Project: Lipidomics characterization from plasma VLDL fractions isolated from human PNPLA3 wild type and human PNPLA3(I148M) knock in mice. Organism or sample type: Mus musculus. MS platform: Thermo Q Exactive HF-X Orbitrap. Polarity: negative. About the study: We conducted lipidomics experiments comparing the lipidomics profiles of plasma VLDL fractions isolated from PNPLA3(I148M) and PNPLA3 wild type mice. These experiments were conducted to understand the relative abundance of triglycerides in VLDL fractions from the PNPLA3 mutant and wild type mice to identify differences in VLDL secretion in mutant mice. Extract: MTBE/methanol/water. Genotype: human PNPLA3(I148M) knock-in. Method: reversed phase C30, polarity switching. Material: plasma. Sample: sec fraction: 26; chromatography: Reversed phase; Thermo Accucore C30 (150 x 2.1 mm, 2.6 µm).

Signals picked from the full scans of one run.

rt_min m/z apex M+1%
17.76 248.8972 6.5e5 -
17.81 845.6773 1.1e6 50
17.85 249.0464 8.0e5 -
17.87 248.9614 3.2e6 -
17.94 248.9616 3.2e6 -
17.94 1011.8728 4.6e5 82
17.98 692.6212 9.1e5 49
17.98 760.6094 4.6e5 59
18.00 348.8699 3.7e5 -
18.15 346.8722 4.5e5 -
18.15 348.8700 3.2e5 -
18.16 666.6055 8.7e5 47
18.16 734.5934 5.0e5 -
18.28 249.0492 6.3e5 -
18.32 859.6931 2.5e6 54
18.35 856.6903 4.0e5 66
18.37 248.9616 3.6e6 -
18.37 249.0459 8.3e5 -
18.48 1011.8730 7.2e5 79
18.50 248.9615 3.7e6 -
18.53 346.8722 4.2e5 -
18.53 248.9060 3.4e5 -
18.62 249.0495 5.5e5 -
18.65 680.6214 3.6e5 43
18.77 346.8721 5.4e5 -
18.81 248.9615 3.8e6 -
18.84 248.9972 3.2e5 -
18.86 248.8979 7.5e5 -
18.86 346.8722 5.4e5 -
18.86 348.8700 3.7e5 -
18.87 248.9051 5.3e5 -
18.97 248.9403 3.1e5 -
18.99 249.0455 8.9e5 -
19.00 346.8721 8.4e5 -
19.00 248.9013 8.1e5 -
19.00 348.8700 7.0e5 -
19.07 694.6368 8.7e5 44
19.07 762.6268 4.1e5 51
19.10 249.0419 6.4e5 -
19.27 249.0491 6.1e5 -
19.28 248.9006 7.5e5 -
19.30 248.9446 3.2e5 -
19.43 248.9031 7.5e5 -
19.43 230.0473 6.0e5 -
19.49 249.0467 7.8e5 -
19.55 249.0432 6.5e5 -
19.55 248.8977 6.2e5 -
19.58 346.8722 4.3e5 -
19.58 348.8699 3.3e5 -
19.67 249.0058 3.1e5 -
19.68 249.0489 6.8e5 -
19.70 248.9017 7.8e5 -
19.81 249.0453 7.7e5 -
19.81 248.9048 6.4e5 -
19.86 346.8720 5.0e5 -
19.86 348.8699 3.3e5 -
19.90 249.0415 4.7e5 -
19.97 248.8965 4.2e5 -
19.99 249.0452 8.4e5 -
20.07 249.0418 5.3e5 -
20.09 248.9010 8.2e5 -
20.28 248.8978 6.8e5 -
20.32 249.0058 3.1e5 -
20.44 346.8721 3.5e5 -
20.50 249.0489 6.9e5 -
20.54 248.9406 3.4e5 -
20.66 249.0419 6.3e5 -
20.72 248.9044 6.1e5 -
20.74 249.0501 4.3e5 -
20.74 248.9422 3.6e5 -
20.93 249.0507 3.5e5 -
20.96 344.9795 6.9e5 -
20.96 249.0020 3.5e5 -
20.97 248.8973 6.5e5 -
21.07 249.0423 6.9e5 -
21.09 248.9046 6.1e5 -
21.15 248.9015 9.4e5 -
21.23 520.9109 1.7e6 -
21.23 770.9617 3.2e5 -
21.28 504.9006 3.6e5 20
21.29 249.0463 8.7e5 -
21.42 249.0500 5.1e5 -
21.54 280.9830 5.2e5 -
21.60 249.0059 3.4e5 -
21.60 502.9035 3.3e5 -
21.67 248.9050 6.2e5 -
21.69 639.5933 4.7e5 -
21.69 667.6248 3.6e5 61
21.70 248.9930 5.4e5 -
21.70 556.5016 3.7e5 -
21.72 331.9729 3.4e5 -
21.73 280.9398 2.4e6 -
21.73 452.9233 5.2e5 -
21.73 584.5332 3.2e5 -
21.75 249.0446 1.0e6 -
21.81 426.9682 4.2e6 10
21.85 248.9407 3.9e5 -
21.89 248.9850 1.4e6 -
21.89 248.9971 3.5e5 -
21.94 248.9619 2.4e7 -
21.94 331.9730 8.0e5 -
21.94 346.9976 3.9e5 -
21.94 374.9072 3.9e5 -
21.94 621.6202 3.8e5 -
21.94 264.9345 3.5e5 -
21.95 357.1034 3.5e7 11
21.95 315.0927 7.0e6 -
21.95 286.0660 4.3e6 10
21.95 316.9482 3.0e6 6
21.95 265.0713 1.9e6 11
21.95 275.1001 1.7e6 -
21.95 281.0838 1.2e6 10
21.95 371.1190 9.8e5 15
21.95 343.1239 5.1e5 -
21.95 201.0989 4.2e5 -
21.95 287.0986 4.1e5 -
21.95 299.9195 4.1e5 -
21.95 367.9072 3.8e5 -
21.95 369.1031 3.7e5 -
21.95 226.9659 3.7e5 -
21.95 212.9877 3.6e5 -
21.95 701.5855 3.5e5 56
21.95 635.6361 3.4e5 -
21.96 329.1083 6.6e6 10
21.96 243.1101 6.2e6 10
21.96 343.0875 3.6e6 12
21.96 289.1158 3.1e6 11
21.96 229.0942 2.7e6 8
21.96 263.9854 1.2e6 -
21.96 452.9235 9.5e5 -
21.96 247.1053 8.4e5 -
21.96 244.0554 7.6e5 -
21.96 299.0977 5.8e5 -
21.96 355.0876 4.1e5 -
21.96 300.0817 3.8e5 -
21.96 250.9645 3.5e5 -
21.96 218.0780 3.4e5 -
21.96 593.5886 3.3e5 -
21.96 371.9017 3.2e5 -
21.98 251.0916 7.6e5 -
21.98 249.0493 6.7e5 -
21.98 357.0651 6.5e5 -
21.98 306.9194 5.5e5 -
21.98 310.9314 5.3e5 -
21.98 378.9188 4.5e5 -
21.98 238.9317 4.4e5 -
21.98 372.1137 4.4e5 -
21.98 446.9064 3.1e5 -
21.99 359.1084 6.3e5 -
21.99 396.8912 3.9e5 -
21.99 453.4321 3.6e5 -
21.99 1027.8678 3.4e5 -
21.99 280.0903 3.2e5 -
22.01 746.6153 1.5e6 -
22.01 249.9638 1.4e6 -
22.01 383.0802 1.4e6 -
22.01 226.9785 9.5e5 -
22.01 353.9549 5.4e5 -
22.02 249.9701 1.1e6 -
22.05 293.1763 6.2e5 23
22.07 555.4987 9.4e5 -
22.07 249.0054 3.8e5 -
22.10 248.9052 4.9e5 -
22.10 639.5934 4.6e5 62
22.16 426.9683 4.5e6 10
22.20 695.6561 3.2e5 -
22.23 249.0019 3.5e5 -
22.29 353.9548 5.7e5 -
22.29 248.9403 3.7e5 -
22.30 452.9233 1.2e6 -
22.30 272.0507 5.1e5 -
22.30 299.0976 5.1e5 -
22.30 372.1136 4.2e5 -
22.30 310.9313 3.8e5 -
22.30 300.0816 3.1e5 -
22.30 212.9107 3.1e5 -
22.32 279.0868 3.8e6 9
22.32 265.0713 1.9e6 10
22.32 263.9854 1.2e6 -
22.32 331.9729 8.0e5 -
22.32 251.0916 7.2e5 -
22.32 238.9318 5.8e5 -
22.32 242.9436 4.8e5 -
22.32 378.9187 4.4e5 -
22.32 396.8913 3.9e5 -
22.32 212.9877 3.8e5 -
22.32 287.0984 3.8e5 -
22.32 367.9068 3.2e5 -
22.32 290.1193 3.2e5 -
22.32 346.9974 3.1e5 -
22.33 357.1034 3.4e7 11
22.33 329.1083 5.6e6 10
22.33 286.0660 4.2e6 10
22.33 343.0875 3.1e6 12
22.33 316.9482 3.0e6 6
22.33 312.0429 2.5e6 9
22.33 371.1190 8.8e5 14
22.33 249.0418 7.5e5 -
22.33 244.0553 7.1e5 -
22.33 343.1239 6.1e5 -
